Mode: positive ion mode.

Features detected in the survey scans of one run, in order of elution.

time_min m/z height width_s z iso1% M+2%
23.75 378.039 4.1e4 34 - - -
24.23 236.184 6.6e4 8 - - -
24.50 501.093 1.1e5 8 - - -
24.64 810.874 4.4e4 1158 - - -
24.98 380.032 1.3e5 74 1 17 16
24.98 526.142 5.0e4 9 - - -
25.06 266.232 5.8e4 286 1 17 -
25.16 235.180 3.5e5 150 - - -
25.25 737.228 3.7e5 10 1 38 8
25.25 978.322 1.3e5 10 1 48 -
25.25 737.194 4.9e4 10 - - -
25.43 236.184 7.1e4 35 - - -
25.46 619.275 7.4e4 11 1 38 -
25.60 707.217 8.6e4 8 1 39 -
25.70 235.180 3.4e5 22 1 20 -
25.78 380.032 1.3e5 14 - - -
25.97 235.180 3.6e5 41 - - -
25.97 810.899 5.9e4 123 - - -
26.02 533.064 4.0e4 7 - - -
26.35 236.184 7.5e4 39 - - -
26.56 224.186 5.2e4 8 - - -
26.59 224.185 5.1e4 12 - - -
26.73 235.180 3.4e5 14 - - -
26.73 737.228 5.4e4 9 - - -
26.83 236.184 7.5e4 45 - - -
27.01 235.180 3.4e5 21 - - -
27.07 469.353 5.8e4 324 - - -
27.24 811.418 1.1e5 1811 - - -
27.37 236.184 7.1e4 29 - - -
27.40 377.041 8.4e4 410 - - -
27.48 266.232 5.4e4 82 - - -
27.51 469.353 5.4e4 37 - - -
27.54 236.184 7.6e4 30 - - -
27.64 235.180 3.7e5 43 - - -
28.12 379.038 7.0e4 283 - - -
28.47 380.032 1.5e5 245 - - -
28.56 378.039 5.2e4 264 - - -
28.59 235.176 6.6e4 129 - - -
28.64 236.184 7.4e4 12 - - -
28.77 469.353 5.4e4 67 - - -
28.91 236.184 6.5e4 10 - - -
29.04 235.180 3.6e5 65 1 22 -
29.07 378.039 4.9e4 29 - - -
29.21 236.184 8.1e4 26 - - -
29.39 235.180 3.7e5 21 - - -
29.39 469.353 5.8e4 35 - - -
29.66 377.042 6.7e4 18 - - -
29.75 236.184 8.3e4 67 - - -
29.95 235.180 3.7e5 16 - - -
29.99 378.039 5.0e4 98 - - -
30.13 540.946 7.3e4 251 - - -
30.16 810.373 5.0e4 1074 - - -
30.22 235.180 3.7e5 9 - - -
30.30 380.032 1.5e5 186 - - -
30.57 235.180 3.7e5 25 - - -
30.63 469.353 6.8e4 75 - - -
30.70 236.184 8.0e4 97 - - -
30.77 235.180 3.7e5 10 1 20 -
31.25 469.353 7.2e4 27 - - -
31.28 235.180 4.0e5 51 - - -
31.31 378.039 4.9e4 16 1 18 -
31.78 1118.721 2.0e5 816 - - -
31.88 469.353 7.4e4 127 - - -
32.07 235.180 3.7e5 24 - - -
32.10 266.232 5.8e4 153 - - -
32.22 236.184 7.9e4 22 - - -
32.44 343.295 1.8e5 11 1 17 -
32.50 378.039 5.0e4 65 - - -
32.56 235.180 3.9e5 26 1 22 -
32.65 1120.727 5.5e4 718 - - -
32.75 236.184 9.0e4 30 - - -
32.84 235.180 3.9e5 11 - - -
32.90 266.232 5.8e4 170 - - -
33.03 378.039 4.9e4 17 - - -
33.09 235.180 4.2e5 17 - - -
33.12 235.176 6.6e4 17 - - -
33.28 235.180 4.0e5 28 - - -
33.31 609.269 6.5e4 1065 - - -
33.34 811.918 4.0e4 183 - - -
33.37 1119.724 1.4e5 817 - - -
33.44 236.184 8.7e4 43 - - -
33.59 469.353 6.2e4 43 - - -
33.90 235.180 4.0e5 15 - - -
33.96 378.039 5.2e4 50 - - -
34.09 235.180 4.0e5 11 1 23 -
34.12 378.035 5.5e5 1330 - - -
34.15 236.184 8.9e4 50 - - -
34.18 810.397 6.7e4 683 - - -
34.24 469.353 5.9e4 11 - - -
34.49 236.184 9.1e4 7 - - -
34.49 609.291 5.2e4 1064 - - -
34.62 235.180 4.1e5 36 - - -
34.62 380.032 1.7e5 116 1 17 13
34.71 236.184 7.6e4 9 - - -
34.93 379.038 8.6e4 445 - - -
34.96 235.180 4.2e5 17 1 24 -
35.11 235.180 4.0e5 15 - - -
35.11 378.039 5.5e4 57 - - -
35.23 376.042 5.4e4 1208 - - -
35.35 235.180 4.1e5 9 1 20 -
35.48 469.353 6.3e4 50 - - -
35.51 266.233 4.0e4 9 - - -
35.57 235.180 4.0e5 13 - - -
35.69 378.031 9.5e4 1323 - - -
35.72 380.032 1.5e5 11 - - -
35.97 469.353 7.3e4 11 - - -
36.03 694.400 1.8e5 10 1 37 7
36.03 677.374 1.8e5 11 1 33 -
36.03 659.363 4.6e4 9 - - -
36.06 235.180 4.1e5 49 1 20 -
36.13 266.232 8.1e4 28 - - -
36.21 236.184 9.5e4 57 - - -
36.40 266.232 1.4e5 9 1 22 -
36.51 404.206 5.8e5 8 1 26 -
36.51 387.177 7.9e4 14 1 30 -
36.51 418.222 4.8e4 11 - - -
36.53 387.180 5.5e5 13 1 23 -
36.53 266.232 2.7e5 11 1 14 -
36.53 790.379 2.6e5 9 1 45 12
36.53 995.453 1.5e5 13 1 61 20
36.53 762.211 1.1e5 11 1 31 72
36.53 621.353 7.2e4 11 1 43 -
36.53 404.196 5.9e4 11 1 22 -
36.53 404.214 4.2e4 8 - - -
36.56 249.206 9.3e4 23 1 14 -
36.56 266.230 5.9e4 16 - - -
36.56 811.309 4.1e4 14 1 53 -
36.59 253.079 1.7e5 16 - - -
36.59 371.326 4.8e4 9 - - -
36.61 504.259 9.3e4 19 1 31 -
36.63 639.258 2.5e5 8 1 39 -
36.63 379.038 8.2e4 21 - - -
36.63 254.084 6.8e4 6 - - -
36.63 378.040 4.7e4 15 - - -
36.66 126.542 1.8e5 12 - - -
36.69 126.542 1.8e5 8 - - -
36.69 253.078 7.1e4 10 - - -
36.69 476.276 5.5e4 7 - - -
36.72 253.085 6.7e6 12 1 2 1
36.72 505.164 1.4e6 10 1 40 4
36.72 253.082 1.1e6 13 1 16 4
36.72 254.089 1.1e6 13 1 9 -
36.72 254.085 1.7e5 10 1 25 -
36.72 126.543 1.5e5 10 - - -
36.72 861.358 6.5e4 14 1 53 -
36.75 253.089 2.2e5 15 - - -
36.75 126.543 1.6e5 10 - - -
36.75 505.157 1.3e5 10 - - -
36.75 294.112 8.1e4 12 - - -
36.75 727.362 7.8e4 23 1 32 -
36.78 126.542 1.7e5 9 - - -
36.78 126.543 1.3e5 15 - - -
36.86 469.353 5.7e4 13 - - -
36.91 236.184 9.4e4 29 - - -
36.99 518.323 1.7e5 12 1 17 -
37.05 376.042 5.3e4 75 - - -
37.08 266.232 5.5e4 30 - - -
37.25 476.277 1.2e5 12 1 38 -
37.25 236.184 1.0e5 28 - - -
37.52 518.323 2.4e5 5 - - -
37.61 518.324 5.2e5 9 1 21 -
37.61 266.232 4.8e4 14 1 23 -
37.67 235.180 4.5e5 78 - - -
37.70 381.035 4.1e4 48 - - -
37.76 236.184 9.9e4 23 - - -
37.85 235.180 4.6e5 49 1 19 -
37.88 253.086 6.0e4 11 - - -
37.88 266.232 4.9e4 15 - - -
37.97 376.042 5.2e4 41 - - -
38.03 236.184 9.8e4 7 - - -
38.09 380.032 1.9e5 142 - - -
38.09 378.039 5.9e4 16 1 25 -
38.09 266.232 5.0e4 18 - - -
38.12 236.184 1.0e5 22 - - -
38.27 376.042 5.8e4 62 - - -
38.30 266.232 4.4e4 33 - - -
38.39 236.184 1.0e5 24 - - -
38.42 540.612 1.3e5 931 - - -
38.45 609.291 5.4e4 154 - - -
38.64 235.180 4.2e5 7 - - -
38.67 469.353 6.4e4 140 - - -
38.85 1120.727 4.7e4 233 - - -
38.91 379.038 8.9e4 198 - - -
38.94 235.180 4.7e5 16 - - -
38.94 380.032 1.8e5 51 - - -
39.03 1103.702 4.0e4 722 - - -
39.06 380.032 1.8e5 34 - - -
39.12 378.039 6.0e4 25 1 22 -
39.15 236.184 1.1e5 54 - - -
39.33 520.339 6.3e4 15 - - -
39.36 469.353 5.3e4 33 - - -
39.45 236.184 9.8e4 15 - - -
39.54 478.292 8.9e4 11 1 39 -
39.57 235.180 4.8e5 29 - - -
39.57 1101.695 1.7e5 2021 - - -
39.57 376.042 5.7e4 38 1 14 103
39.63 380.032 1.7e5 7 1 21 -
39.73 266.232 4.1e4 26 - - -
39.85 236.184 1.1e5 31 - - -
39.85 469.353 5.5e4 41 - - -
39.91 378.035 6.1e5 227 - - -
39.97 520.339 2.5e5 12 1 32 -
40.02 377.041 1.2e5 647 - - -
40.05 380.032 1.9e5 50 - - -
40.05 236.184 1.0e5 14 - - -
40.14 376.042 5.4e4 20 1 21 -
40.17 379.038 9.5e4 41 - - -
40.35 540.946 9.5e4 673 - - -
40.41 609.291 5.6e4 72 - - -
40.44 235.180 4.8e5 14 - - -
40.47 415.209 1.9e5 13 1 20 -
40.52 380.032 1.7e5 8 - - -
40.52 377.041 1.1e5 13 - - -
40.52 376.305 4.6e4 8 - - -
40.54 235.180 4.9e5 20 1 22 -
40.54 867.372 6.0e4 9 1 47 -
40.57 432.238 7.3e5 13 1 21 2
40.57 415.211 6.7e5 11 1 17 -
40.57 846.443 2.1e5 9 1 57 18
40.57 532.290 1.8e5 16 1 32 -
40.57 790.242 1.5e5 13 1 47 81
40.57 1023.484 1.4e5 13 1 58 26
40.57 649.384 7.5e4 11 1 44 -
40.57 446.253 4.8e4 14 1 40 -
40.60 415.217 4.1e4 11 - - -
40.62 284.331 5.1e4 6 - - -
40.62 515.321 4.7e4 9 - - -
40.62 532.348 4.6e4 9 1 36 -
40.62 469.353 4.3e4 13 - - -
40.85 778.538 1.2e5 198 1 51 17
40.97 1102.699 1.1e5 1739 - - -
40.97 379.038 8.8e4 21 - - -
40.97 609.291 5.3e4 146 - - -
41.00 236.184 1.1e5 36 - - -
41.00 551.351 4.2e4 150 - - -
41.30 338.341 9.7e4 58 - - -
41.33 235.180 4.7e5 34 - - -
41.33 454.292 2.0e5 12 1 27 -
41.33 376.042 5.4e4 16 1 22 -
41.35 380.032 1.9e5 95 - - -
41.47 235.180 4.7e5 33 1 23 -
41.47 266.232 4.0e4 30 - - -
41.71 338.341 1.1e5 93 - - -
41.88 496.339 3.1e5 14 1 25 -
42.02 235.180 5.0e5 29 - - -
42.17 469.353 5.3e4 95 1 33 -
42.26 378.039 6.5e4 25 - - -
42.35 380.032 1.9e5 22 - - -
42.38 480.308 6.6e4 13 1 27 -
42.38 551.351 4.1e4 52 1 21 -
42.47 235.180 5.1e5 16 - - -
42.59 376.042 5.6e4 36 - - -
42.62 380.032 1.8e5 9 1 21 -
42.62 377.041 1.2e5 247 - - -
42.65 236.184 1.1e5 13 1 8 -
42.93 469.353 4.6e4 169 - - -
42.96 522.355 9.1e4 16 - - -
42.99 338.341 5.4e4 23 - - -
43.02 235.180 5.0e5 14 1 24 -
43.02 380.032 1.9e5 24 - - -
43.14 380.032 1.9e5 18 - - -
43.29 376.042 5.5e4 11 - - -
43.35 235.180 5.1e5 22 - - -
43.56 380.032 1.9e5 14 - - -
43.77 235.180 5.0e5 20 1 20 -
43.92 380.032 1.9e5 41 - - -
43.95 236.184 1.2e5 52 - - -
44.34 380.032 1.9e5 14 - - -
44.34 609.291 5.3e4 43 - - -
44.58 236.184 9.2e4 13 - - -
44.64 381.035 4.1e4 48 - - -
44.79 954.615 9.5e4 61 - - -
44.91 235.180 5.3e5 23 1 24 -
44.97 378.035 7.0e5 288 - - -
44.97 380.032 2.0e5 36 - - -
44.97 955.618 5.5e4 47 1 32 -
45.06 235.180 5.4e5 12 1 23 -
45.09 613.482 9.2e4 61 1 30 -
45.20 236.184 9.0e4 11 - - -
45.26 380.032 1.9e5 11 1 22 -
45.29 235.180 5.0e5 9 - - -
45.38 380.032 2.0e5 13 - - -
45.47 235.180 5.4e5 20 - - -
45.72 380.032 2.0e5 16 1 20 -
45.78 716.567 1.5e5 68 1 39 -
45.90 236.184 1.2e5 9 - - -
45.99 376.034 1.3e5 2057 - - -
46.02 235.180 5.7e5 22 - - -
46.08 380.032 2.2e5 30 1 20 -
46.10 236.184 1.3e5 50 - - -
46.37 235.180 5.5e5 25 1 22 -
46.37 380.032 2.2e5 30 1 20 -
46.37 377.041 1.4e5 160 - - -
46.66 236.184 1.3e5 14 - - -
46.72 554.176 6.4e4 261 - - -
46.84 379.038 1.1e5 383 - - -
46.96 380.032 2.2e5 12 - - -
47.01 236.184 1.2e5 26 - - -
47.27 235.180 5.6e5 49 - - -
47.36 380.032 2.2e5 26 1 20 -
47.36 236.184 1.3e5 14 1 6 -
47.47 381.035 4.5e4 13 - - -
47.56 378.035 7.2e5 180 1 15 31
47.56 235.180 5.9e5 10 - - -
47.59 377.041 1.4e5 25 - - -
47.59 714.507 4.8e4 68 - - -
47.59 308.000 4.3e4 23 - - -
47.67 609.291 4.2e4 8 - - -
47.81 235.180 5.8e5 24 - - -
47.89 381.035 4.3e4 9 - - -
48.18 236.184 1.1e5 18 - - -
48.21 379.038 1.0e5 14 - - -
48.27 235.180 5.9e5 14 - - -
48.33 380.032 2.1e5 38 - - -
48.39 377.041 1.4e5 43 - - -
48.47 381.035 4.8e4 67 - - -
48.56 1123.715 6.1e4 129 - - -
48.59 716.567 5.2e5 55 1 38 9
48.70 380.032 2.4e5 19 - - -
48.73 376.038 8.8e5 1612 1 17 94
48.73 235.180 6.1e5 39 1 23 -
48.87 1124.721 4.1e4 28 - - -
48.90 380.032 2.3e5 12 - - -
49.01 236.184 1.2e5 12 - - -
49.07 378.035 7.0e5 16 1 14 32
49.10 381.035 4.8e4 10 - - -
49.22 380.032 1.9e5 7 - - -
49.36 378.035 7.6e5 15 1 14 31
49.36 628.194 7.1e4 395 - - -
49.42 235.180 6.2e5 10 1 3 -
49.52 425.214 1.2e5 9 1 12 -
49.52 420.259 5.4e4 8 - - -
49.55 403.232 4.2e5 11 1 20 -
49.65 235.165 4.2e4 24 - - -
49.68 380.032 2.0e5 10 - - -
49.71 236.184 1.1e5 7 - - -
49.79 378.035 7.9e5 30 - - -
49.85 606.306 6.5e4 10 1 32 -
49.85 1123.715 5.7e4 13 - - -
49.91 236.184 1.3e5 67 - - -
49.93 380.032 2.4e5 19 - - -
49.96 769.486 5.7e4 24 1 37 -
49.99 235.180 6.1e5 35 - - -
49.99 764.531 1.7e5 25 1 54 17
49.99 308.000 4.2e4 24 - - -
50.02 585.451 9.9e4 25 1 32 -
50.08 556.442 5.0e4 14 - - -
50.10 235.180 5.8e5 7 - - -
50.22 380.032 2.3e5 17 - - -
50.24 378.035 8.2e5 22 - - -
50.24 377.041 1.5e5 69 1 8 -
50.24 780.554 7.7e4 89 1 48 -
50.27 235.180 6.3e5 26 - - -
50.27 512.416 6.6e4 14 - - -
50.39 378.035 7.5e5 7 - - -
50.39 540.612 4.6e4 86 - - -
50.45 380.032 2.4e5 35 - - -
50.48 468.389 7.0e4 12 - - -
50.51 732.579 9.4e4 30 - - -
50.53 732.529 1.2e5 33 1 38 -
50.56 236.184 1.4e5 38 - - -
50.56 1464.121 4.5e4 23 1 89 44
50.59 732.562 1.1e6 33 1 42 8
50.59 378.035 8.2e5 17 1 2 -
50.59 1340.836 4.3e4 37 1 72 48
50.59 366.282 4.2e4 30 2 42 -
50.85 378.035 7.6e5 10 - - -
50.85 1124.721 5.0e4 28 - - -
50.94 235.180 6.3e5 12 1 22 1
51.03 381.035 5.2e4 88 - - -
51.12 768.563 1.0e5 23 1 46 17
51.20 377.041 1.6e5 21 - - -
51.23 378.035 8.4e5 23 1 14 -
51.26 308.000 4.3e4 32 - - -
51.26 336.326 4.0e4 9 - - -
51.35 378.035 8.3e5 11 1 15 -
51.41 1340.838 4.2e4 34 - - -
51.47 732.593 4.3e4 35 - - -
51.50 1464.121 5.0e4 25 1 75 33
51.53 236.184 1.3e5 16 - - -
51.56 732.530 1.0e5 35 1 33 10
51.56 732.579 7.7e4 32 - - -
51.59 732.562 9.3e5 33 1 41 8
51.59 380.032 2.6e5 90 1 18 15
51.59 236.184 1.4e5 51 - - -
51.59 1065.638 4.5e4 51 - - -
51.62 376.038 1.0e6 122 1 16 85
51.65 308.000 4.7e4 26 - - -
51.68 379.038 1.2e5 38 - - -
51.71 235.180 6.7e5 42 - - -
51.85 376.038 1.0e6 34 - - -
51.88 378.035 8.7e5 14 - - -
51.88 1015.500 4.0e4 62 - - -
51.91 643.588 4.2e4 119 1 48 -
51.94 377.041 1.6e5 22 1 7 -
51.97 1123.752 5.2e4 316 - - -
52.02 378.035 8.3e5 10 - - -
52.02 235.180 7.3e5 24 1 22 -
52.02 1014.499 4.0e4 102 - - -
52.05 235.184 4.7e4 1100 - - -
